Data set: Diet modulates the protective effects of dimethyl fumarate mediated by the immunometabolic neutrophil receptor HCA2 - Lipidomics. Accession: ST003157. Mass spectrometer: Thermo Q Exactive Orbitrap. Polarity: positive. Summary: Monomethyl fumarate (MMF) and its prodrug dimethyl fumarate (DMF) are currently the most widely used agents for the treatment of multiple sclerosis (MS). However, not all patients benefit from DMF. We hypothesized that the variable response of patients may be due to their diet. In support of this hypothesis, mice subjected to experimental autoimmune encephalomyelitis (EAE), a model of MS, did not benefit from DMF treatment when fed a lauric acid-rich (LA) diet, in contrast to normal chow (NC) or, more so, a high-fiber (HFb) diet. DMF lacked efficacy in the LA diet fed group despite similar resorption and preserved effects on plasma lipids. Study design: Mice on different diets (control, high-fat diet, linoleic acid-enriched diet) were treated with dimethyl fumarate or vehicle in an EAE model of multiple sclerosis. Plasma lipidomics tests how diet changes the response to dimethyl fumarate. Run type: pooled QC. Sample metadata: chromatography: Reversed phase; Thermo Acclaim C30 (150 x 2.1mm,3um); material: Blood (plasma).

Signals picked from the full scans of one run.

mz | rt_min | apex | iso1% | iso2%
1487.934 | 13.48 | 1.7e5 | 78 | -
792.592 | 13.48 | 1.7e5 | - | -
942.697 | 13.52 | 7.3e5 | 59 | 18
830.649 | 13.55 | 3.0e6 | 56 | 15
790.657 | 13.55 | 6.8e5 | 53 | 16
1337.871 | 13.55 | 1.9e5 | 80 | -
808.670 | 13.57 | 7.1e5 | 46 | 17
628.604 | 13.57 | 4.4e5 | 51 | 13
1496.924 | 13.57 | 2.1e5 | 79 | 35
629.513 | 13.61 | 3.0e5 | 49 | -
548.505 | 13.61 | 2.7e5 | 42 | -
553.461 | 13.61 | 2.4e5 | 42 | -
569.435 | 13.61 | 1.7e5 | 44 | -
872.654 | 13.64 | 9.5e5 | 46 | -
850.670 | 13.64 | 9.0e5 | - | -
765.562 | 13.67 | 3.2e5 | - | -
766.573 | 13.67 | 2.5e5 | 45 | -
990.748 | 13.69 | 1.9e5 | 50 | -
565.568 | 13.72 | 1.3e6 | 41 | 8
587.550 | 13.72 | 9.0e5 | 38 | -
810.638 | 13.72 | 4.1e5 | - | -
852.646 | 13.72 | 3.5e5 | 53 | -
761.655 | 13.72 | 2.7e5 | 50 | -
881.641 | 13.72 | 1.9e5 | 59 | -
665.589 | 13.75 | 4.7e5 | 50 | 11
1108.568 | 13.75 | 2.4e5 | 60 | -
886.595 | 13.75 | 1.9e5 | 53 | -
831.696 | 13.81 | 1.4e6 | 51 | 14
826.632 | 13.81 | 1.2e6 | 50 | -
639.573 | 13.81 | 3.7e5 | 45 | -
846.638 | 13.85 | 3.1e6 | 53 | -
868.621 | 13.85 | 5.0e5 | 61 | -
805.639 | 13.85 | 3.6e5 | - | -
853.684 | 13.85 | 3.3e5 | 59 | -
855.624 | 13.85 | 2.5e5 | 44 | -
764.642 | 13.85 | 2.3e5 | 49 | -
860.579 | 13.85 | 2.3e5 | 69 | -
882.561 | 13.85 | 2.1e5 | 42 | -
821.652 | 13.88 | 4.0e6 | 50 | 13
889.641 | 13.88 | 7.8e5 | 49 | 18
756.592 | 13.88 | 2.8e5 | 55 | -
1599.849 | 13.88 | 2.2e5 | 86 | 43
1025.617 | 13.88 | 2.1e5 | 54 | -
1470.909 | 13.92 | 7.2e6 | 81 | 38
1492.890 | 13.92 | 3.9e6 | 85 | 38
1487.935 | 13.92 | 3.1e6 | 81 | 40
1514.871 | 13.92 | 8.9e5 | 91 | 41
768.931 | 13.92 | 7.9e5 | 86 | -
1582.860 | 13.92 | 4.6e5 | 72 | 43
964.732 | 13.92 | 2.7e5 | 57 | 15
1452.897 | 13.92 | 2.1e5 | 115 | 74
986.716 | 13.92 | 2.0e5 | 62 | -
1515.374 | 13.92 | 1.9e5 | 51 | -
682.636 | 13.95 | 7.5e5 | 46 | 13
844.689 | 13.95 | 6.7e5 | 53 | -
641.513 | 13.95 | 4.9e5 | 38 | -
835.668 | 13.95 | 3.5e5 | - | -
957.629 | 13.95 | 2.6e5 | 65 | -
691.531 | 14.01 | 2.0e5 | 44 | -
1010.724 | 14.03 | 3.9e5 | 62 | 29
629.514 | 14.03 | 2.0e5 | 52 | -
805.681 | 14.06 | 6.4e5 | 54 | 16
802.577 | 14.06 | 3.5e5 | 53 | -
627.536 | 14.06 | 2.9e5 | 43 | -
645.547 | 14.06 | 1.8e5 | 51 | -
667.529 | 14.08 | 2.9e6 | 50 | 11
780.593 | 14.08 | 1.5e6 | 49 | 10
776.619 | 14.08 | 1.4e6 | 44 | 13
693.545 | 14.08 | 1.3e6 | 45 | 12
662.574 | 14.08 | 6.2e5 | 47 | -
829.682 | 14.08 | 5.1e5 | 53 | -
830.608 | 14.08 | 4.3e5 | 62 | -
688.590 | 14.08 | 3.1e5 | 58 | 20
824.558 | 14.08 | 2.7e5 | 53 | -
683.503 | 14.08 | 2.6e5 | 45 | -
671.563 | 14.08 | 2.0e5 | 52 | -
591.573 | 14.08 | 1.9e5 | 46 | -
798.601 | 14.08 | 1.8e5 | - | -
825.657 | 14.12 | 1.6e6 | 26 | 14
874.670 | 14.12 | 9.3e5 | 57 | -
768.593 | 14.12 | 2.8e5 | 52 | -
656.621 | 14.16 | 3.7e5 | 48 | 15
754.577 | 14.16 | 3.3e5 | 44 | -
818.674 | 14.16 | 2.7e5 | 52 | 13
786.637 | 14.16 | 1.6e5 | 45 | -
773.656 | 14.18 | 4.1e6 | 49 | 13
795.638 | 14.18 | 9.3e5 | 44 | 9
506.531 | 14.21 | 4.2e5 | 31 | -
960.591 | 14.21 | 1.6e5 | - | -
840.649 | 14.25 | 5.3e6 | 53 | 16
804.591 | 14.25 | 2.8e6 | 51 | -
824.616 | 14.25 | 1.4e6 | 55 | -
864.650 | 14.25 | 1.0e6 | 52 | -
1294.367 | 14.25 | 5.1e5 | 126 | -
848.557 | 14.25 | 5.0e5 | 54 | 21
827.576 | 14.25 | 3.7e5 | - | -
916.543 | 14.25 | 2.4e5 | 54 | 15
930.619 | 14.25 | 2.2e5 | 78 | 34
984.532 | 14.25 | 1.7e5 | 56 | 24
862.631 | 14.29 | 6.1e5 | 65 | -
825.687 | 14.29 | 3.8e5 | 62 | 18
773.625 | 14.29 | 2.2e5 | - | -
870.635 | 14.31 | 6.3e5 | 51 | -
892.603 | 14.31 | 5.2e5 | 53 | 15
840.614 | 14.31 | 2.9e5 | 48 | 17
884.575 | 14.31 | 2.6e5 | 55 | -
857.639 | 14.31 | 2.4e5 | 56 | -
848.653 | 14.35 | 5.1e6 | 55 | -
866.664 | 14.35 | 3.2e6 | 55 | 16
818.646 | 14.35 | 1.1e6 | 54 | 15
888.646 | 14.35 | 3.6e5 | - | -
862.593 | 14.35 | 2.8e5 | 33 | -
705.564 | 14.35 | 1.7e5 | - | -
778.656 | 14.37 | 2.7e5 | 56 | -
796.670 | 14.37 | 1.8e5 | 58 | -
874.266 | 14.40 | 2.4e5 | 82 | 47
873.267 | 14.40 | 2.2e5 | - | -
641.587 | 14.42 | 1.3e6 | 39 | 13
828.693 | 14.42 | 8.5e5 | 50 | 18
666.639 | 14.42 | 8.4e5 | 47 | 12
900.684 | 14.42 | 3.4e5 | 49 | -
936.704 | 14.42 | 3.0e5 | 56 | -
1181.826 | 14.42 | 2.6e5 | 72 | -
648.629 | 14.42 | 1.9e5 | 36 | -
690.507 | 14.42 | 1.7e5 | 48 | -
1203.808 | 14.42 | 1.7e5 | 64 | -
822.635 | 14.45 | 3.4e6 | 53 | -
1083.929 | 14.45 | 3.4e6 | 75 | 31
782.605 | 14.45 | 3.4e6 | 51 | 11
576.535 | 14.45 | 1.9e6 | 44 | 9
826.572 | 14.45 | 7.4e5 | - | -
535.472 | 14.45 | 6.1e5 | 43 | -
832.621 | 14.45 | 3.8e5 | 61 | -
844.618 | 14.45 | 3.4e5 | - | -
548.447 | 14.45 | 3.3e5 | - | -
704.558 | 14.45 | 1.9e5 | - | -
589.531 | 14.45 | 1.6e5 | - | -
569.432 | 14.48 | 6.4e6 | 39 | 7
531.477 | 14.48 | 4.4e6 | 41 | 7
1078.974 | 14.48 | 3.8e6 | 69 | 32
1099.903 | 14.48 | 4.5e5 | 61 | 35
492.441 | 14.48 | 3.9e5 | 45 | -
479.409 | 14.48 | 3.8e5 | 35 | -
894.557 | 14.48 | 3.0e5 | - | -
401.341 | 14.48 | 2.1e5 | - | -
962.720 | 14.48 | 2.0e5 | 58 | -
744.592 | 14.48 | 1.9e5 | - | -
962.544 | 14.48 | 1.8e5 | 60 | -
591.495 | 14.52 | 3.1e6 | 39 | 8
1121.965 | 14.52 | 4.7e5 | 74 | 43
664.456 | 14.52 | 3.5e5 | 22 | -
748.621 | 14.55 | 3.0e6 | 46 | 14
1484.919 | 14.55 | 8.7e5 | 75 | 35
792.631 | 14.55 | 6.7e5 | 47 | -
756.590 | 14.55 | 5.7e5 | 51 | -
752.639 | 14.55 | 3.1e5 | 44 | -
770.649 | 14.55 | 2.9e5 | 41 | -
622.612 | 14.55 | 2.5e5 | - | -
586.541 | 14.55 | 2.1e5 | - | -
845.622 | 14.55 | 1.6e5 | - | -
986.720 | 14.58 | 3.6e6 | 69 | 25
821.650 | 14.58 | 2.2e6 | - | -
1147.981 | 14.58 | 1.8e6 | 79 | 34
640.623 | 14.58 | 7.8e5 | 42 | -
313.273 | 14.58 | 6.1e5 | 19 | -
889.639 | 14.58 | 5.6e5 | 51 | 15
685.498 | 14.58 | 5.2e5 | 37 | -
752.557 | 14.58 | 4.2e5 | 38 | -
1008.702 | 14.58 | 3.7e5 | 72 | 24
774.540 | 14.58 | 3.0e5 | 42 | -
1186.019 | 14.58 | 2.7e5 | 69 | -
957.626 | 14.58 | 2.4e5 | 47 | -
1030.684 | 14.58 | 2.4e5 | 59 | -
753.486 | 14.58 | 1.9e5 | - | -
1503.952 | 14.58 | 1.9e5 | - | -
577.518 | 14.62 | 8.1e6 | 42 | 9
612.556 | 14.62 | 4.9e6 | 44 | 9
667.526 | 14.62 | 2.1e6 | 51 | 12
1212.034 | 14.62 | 1.8e6 | 91 | 32
730.574 | 14.62 | 1.7e6 | 50 | -
662.571 | 14.62 | 6.5e5 | 41 | -
1173.998 | 14.62 | 5.4e5 | 83 | 42
627.534 | 14.62 | 2.6e5 | - | -
816.607 | 14.62 | 1.9e5 | - | -
595.529 | 14.62 | 1.7e5 | - | -
693.542 | 14.62 | 1.7e5 | - | -
806.605 | 14.66 | 6.1e6 | 50 | 13
1238.049 | 14.66 | 2.0e6 | 104 | 51
339.289 | 14.66 | 1.5e6 | 21 | -
828.587 | 14.66 | 1.2e6 | 56 | 17
1163.976 | 14.66 | 1.1e6 | 75 | 33
659.500 | 14.66 | 8.8e5 | 44 | -
665.586 | 14.66 | 7.9e5 | 46 | -
850.570 | 14.66 | 7.4e5 | 64 | -
719.557 | 14.66 | 5.0e5 | - | -
617.584 | 14.66 | 4.6e5 | 51 | -
854.661 | 14.66 | 3.2e5 | - | -
972.733 | 14.66 | 3.2e5 | 70 | -
918.556 | 14.66 | 3.0e5 | 58 | -
986.546 | 14.66 | 2.5e5 | 81 | -
994.716 | 14.66 | 2.2e5 | 61 | -
838.592 | 14.66 | 2.1e5 | 56 | -
1025.613 | 14.66 | 1.7e5 | 72 | -
1203.014 | 14.66 | 1.6e5 | - | -
638.571 | 14.70 | 7.3e6 | 43 | 11
774.636 | 14.70 | 7.0e6 | 48 | 15
850.667 | 14.70 | 5.4e6 | 57 | 15
411.346 | 14.70 | 5.3e6 | 27 | -
1228.028 | 14.70 | 5.2e6 | 84 | 39
656.581 | 14.70 | 4.6e6 | 45 | 10
439.377 | 14.70 | 4.5e6 | 32 | -
1264.064 | 14.70 | 1.4e6 | 86 | 43
669.577 | 14.70 | 1.0e6 | 60 | -
794.642 | 14.70 | 5.2e5 | - | -
711.514 | 14.70 | 4.7e5 | 46 | -
701.492 | 14.70 | 4.6e5 | 56 | -
621.545 | 14.70 | 4.4e5 | - | -
670.598 | 14.70 | 2.8e5 | - | -
1278.044 | 14.70 | 2.3e5 | - | -
649.479 | 14.73 | 5.5e6 | 42 | 12
1259.996 | 14.73 | 5.7e5 | 88 | -
383.331 | 14.73 | 1.8e5 | - | -
802.573 | 14.77 | 1.4e6 | 45 | -
872.650 | 14.77 | 9.5e5 | 56 | -
770.603 | 14.77 | 4.1e5 | - | -
1160.003 | 14.77 | 2.9e5 | - | -
825.555 | 14.77 | 2.9e5 | - | -
855.665 | 14.77 | 2.4e5 | - | -
808.666 | 14.77 | 1.9e5 | - | -
780.589 | 14.81 | 7.1e6 | 53 | -
846.632 | 14.81 | 4.3e6 | 52 | -
1456.203 | 14.81 | 3.4e6 | 97 | 51
828.643 | 14.81 | 1.9e6 | 50 | 20
798.637 | 14.81 | 1.5e6 | 29 | -
796.618 | 14.81 | 1.3e6 | 46 | -
917.669 | 14.81 | 1.2e6 | 50 | -
1593.266 | 14.81 | 1.1e6 | - | -
1053.643 | 14.81 | 5.1e5 | - | -
961.610 | 14.81 | 4.6e5 | - | -
1175.605 | 14.81 | 4.5e5 | - | -
820.619 | 14.81 | 3.9e5 | - | -
916.678 | 14.81 | 3.3e5 | - | -
914.621 | 14.81 | 3.1e5 | - | -
989.634 | 14.81 | 3.1e5 | - | -
862.629 | 14.81 | 3.0e5 | - | -
1124.605 | 14.81 | 2.4e5 | - | -
1033.610 | 14.81 | 2.2e5 | - | -
1242.003 | 14.86 | 4.9e6 | 158 | -
851.637 | 14.86 | 3.0e6 | 52 | 26
971.640 | 14.86 | 2.8e6 | 60 | 18
836.165 | 14.86 | 2.7e6 | - | -
1275.997 | 14.86 | 2.7e6 | 174 | -
1446.182 | 14.86 | 2.5e6 | 102 | 48
1578.623 | 14.86 | 1.8e6 | 28 | -
1309.991 | 14.86 | 1.8e6 | 92 | -
920.643 | 14.86 | 1.6e6 | 73 | 21
1660.313 | 14.86 | 1.2e6 | - | -
1285.499 | 14.86 | 1.1e6 | - | -
893.623 | 14.86 | 9.8e5 | - | -
795.674 | 14.86 | 9.0e5 | 61 | -
1638.334 | 14.86 | 8.2e5 | - | -
1683.837 | 14.86 | 7.8e5 | - | -
1595.274 | 14.86 | 7.6e5 | - | -
1343.986 | 14.86 | 7.1e5 | 147 | -
1378.478 | 14.86 | 7.0e5 | - | -
869.658 | 14.86 | 6.7e5 | 115 | -
1284.493 | 14.86 | 6.6e5 | - | -
1659.309 | 14.86 | 6.2e5 | - | -
904.154 | 14.86 | 6.0e5 | - | -
1378.980 | 14.86 | 5.4e5 | - | -
1244.505 | 14.86 | 5.0e5 | - | -
1271.490 | 14.86 | 4.9e5 | 171 | -
1785.319 | 14.86 | 4.9e5 | - | -
1318.990 | 14.86 | 4.9e5 | - | -
1635.317 | 14.86 | 4.4e5 | 83 | -
1352.486 | 14.86 | 3.3e5 | 126 | -
1305.479 | 14.86 | 3.3e5 | - | -
718.609 | 14.86 | 2.7e5 | - | -
863.631 | 14.86 | 2.7e5 | - | -
807.573 | 14.86 | 2.2e5 | - | -
1506.900 | 14.90 | 6.9e6 | 81 | 35
876.682 | 14.90 | 3.3e6 | 58 | 18
813.765 | 14.90 | 3.3e6 | - | -
813.621 | 14.90 | 3.3e6 | - | -
1716.327 | 14.90 | 2.5e6 | 136 | 65
962.719 | 14.90 | 2.2e6 | 69 | 20
776.591 | 14.90 | 2.0e6 | 38 | -
1589.115 | 14.90 | 1.6e6 | 75 | -
1589.615 | 14.90 | 1.4e6 | - | -
813.787 | 14.90 | 1.3e6 | - | -
1182.776 | 14.90 | 1.3e6 | 72 | -
1107.616 | 14.90 | 1.0e6 | 53 | 21
1579.127 | 14.90 | 9.8e5 | - | -
744.626 | 14.90 | 9.6e5 | 58 | -
1577.624 | 14.90 | 8.0e5 | - | -
467.409 | 14.90 | 7.6e5 | - | -
872.731 | 14.90 | 6.7e5 | 57 | -
775.935 | 14.90 | 6.5e5 | 174 | -
985.656 | 14.90 | 6.1e5 | 50 | -
1216.769 | 14.90 | 5.9e5 | - | -
897.634 | 14.90 | 5.4e5 | - | -
780.553 | 14.90 | 3.2e5 | 65 | -
685.550 | 14.90 | 2.4e5 | - | -
766.607 | 14.90 | 2.0e5 | - | -
732.589 | 14.96 | 2.1e6 | 43 | -
1039.628 | 14.96 | 1.7e6 | 51 | -
585.429 | 14.96 | 8.3e5 | - | -
591.571 | 14.96 | 7.2e5 | 47 | -
898.668 | 14.96 | 6.9e5 | 66 | -
1482.220 | 14.96 | 6.7e5 | 94 | -
431.388 | 14.96 | 5.9e5 | - | -
1528.877 | 14.96 | 5.7e5 | 119 | -
1625.284 | 14.96 | 5.0e5 | - | -
988.631 | 14.96 | 4.8e5 | - | -
1468.917 | 14.96 | 4.0e5 | - | -
754.571 | 14.96 | 3.9e5 | - | -
1121.632 | 14.96 | 3.9e5 | 64 | -
1029.598 | 14.96 | 3.4e5 | 68 | -
776.939 | 14.96 | 2.8e5 | - | -
937.647 | 14.96 | 2.8e5 | - | -
1054.646 | 14.96 | 2.4e5 | - | -
659.523 | 15.01 | 1.5e6 | 42 | -
808.622 | 15.01 | 9.5e5 | - | -
994.725 | 15.01 | 9.5e5 | 73 | -
654.566 | 15.01 | 7.7e5 | - | -
890.663 | 15.01 | 4.7e5 | - | -
664.586 | 15.01 | 4.4e5 | - | -
667.602 | 15.01 | 3.3e5 | - | -
731.578 | 15.01 | 2.2e5 | - | -
1603.307 | 15.01 | 1.9e5 | - | -
838.629 | 15.05 | 5.1e6 | 57 | -
669.542 | 15.05 | 1.3e6 | 44 | 12
906.617 | 15.05 | 1.2e6 | 55 | -
1229.501 | 15.05 | 3.0e5 | - | -
576.571 | 15.05 | 2.6e5 | - | -
1460.169 | 15.05 | 1.7e5 | - | -
812.615 | 15.10 | 5.5e6 | - | -
643.527 | 15.10 | 2.8e6 | 44 | -
842.662 | 15.10 | 2.0e6 | 51 | 16
1622.329 | 15.10 | 1.3e6 | 97 | 52
880.602 | 15.10 | 1.1e6 | 54 | -
638.572 | 15.10 | 8.8e5 | - | -
616.564 | 15.10 | 7.2e5 | 35 | -
1430.188 | 15.10 | 6.8e5 | 77 | 48
819.694 | 15.10 | 6.0e5 | 53 | -
864.644 | 15.10 | 4.5e5 | 61 | -
891.660 | 15.10 | 4.4e5 | - | -
962.617 | 15.10 | 3.5e5 | 63 | -
1281.840 | 15.10 | 2.7e5 | 80 | -
771.641 | 15.10 | 2.5e5 | - | -
1216.495 | 15.10 | 2.5e5 | - | -
800.554 | 15.10 | 2.3e5 | - | -
1027.629 | 15.10 | 2.2e5 | - | -
1098.591 | 15.10 | 1.9e5 | - | -
1003.584 | 15.10 | 1.9e5 | - | -
948.588 | 15.10 | 1.7e5 | - | -
877.639 | 15.15 | 5.0e6 | 52 | 16
641.587 | 15.15 | 1.9e6 | 46 | 9
756.591 | 15.15 | 1.6e6 | 56 | -
945.626 | 15.15 | 1.4e6 | 61 | 15
1596.311 | 15.15 | 9.9e5 | 85 | 48
1013.613 | 15.15 | 9.8e5 | 46 | 17
894.628 | 15.15 | 6.9e5 | 58 | 24
659.606 | 15.15 | 5.7e5 | - | -
825.622 | 15.15 | 5.2e5 | 66 | -
854.668 | 15.15 | 4.6e5 | 57 | -
867.609 | 15.15 | 4.6e5 | 52 | 53
750.576 | 15.15 | 4.0e5 | 47 | -
637.625 | 15.15 | 4.0e5 | - | -
1569.271 | 15.15 | 3.6e5 | 97 | -
1149.590 | 15.15 | 3.5e5 | 55 | -
962.544 | 15.15 | 2.9e5 | - | -
1575.334 | 15.15 | 2.7e5 | - | -
959.642 | 15.15 | 2.6e5 | 56 | -
1592.256 | 15.15 | 2.5e5 | - | -
769.657 | 15.15 | 2.4e5 | - | -
1095.618 | 15.15 | 2.4e5 | - | -
836.616 | 15.15 | 2.4e5 | - | -
1071.572 | 15.15 | 1.7e5 | - | -
782.607 | 15.19 | 7.5e6 | 48 | 12
800.653 | 15.19 | 7.4e6 | 52 | 14
804.587 | 15.19 | 1.5e6 | 51 | -
826.569 | 15.19 | 1.0e6 | 47 | 18
1081.601 | 15.19 | 6.9e5 | 43 | 20
894.559 | 15.19 | 4.4e5 | 43 | -
670.635 | 15.19 | 3.6e5 | - | -
861.685 | 15.19 | 3.0e5 | - | -
601.516 | 15.19 | 2.9e5 | - | -
933.716 | 15.19 | 2.2e5 | - | -
1613.231 | 15.19 | 2.1e5 | - | -
1163.604 | 15.19 | 2.0e5 | 57 | -
668.596 | 15.23 | 2.3e6 | 43 | 10
1619.328 | 15.23 | 1.7e6 | 114 | 50
839.700 | 15.23 | 8.9e5 | 57 | 19
628.603 | 15.23 | 8.8e5 | 64 | -
1645.344 | 15.23 | 7.9e5 | 90 | 41
646.613 | 15.23 | 5.3e5 | 39 | -
1648.304 | 15.23 | 2.6e5 | 145 | -
1632.314 | 15.23 | 2.4e5 | - | -
1478.272 | 15.23 | 2.4e5 | - | -
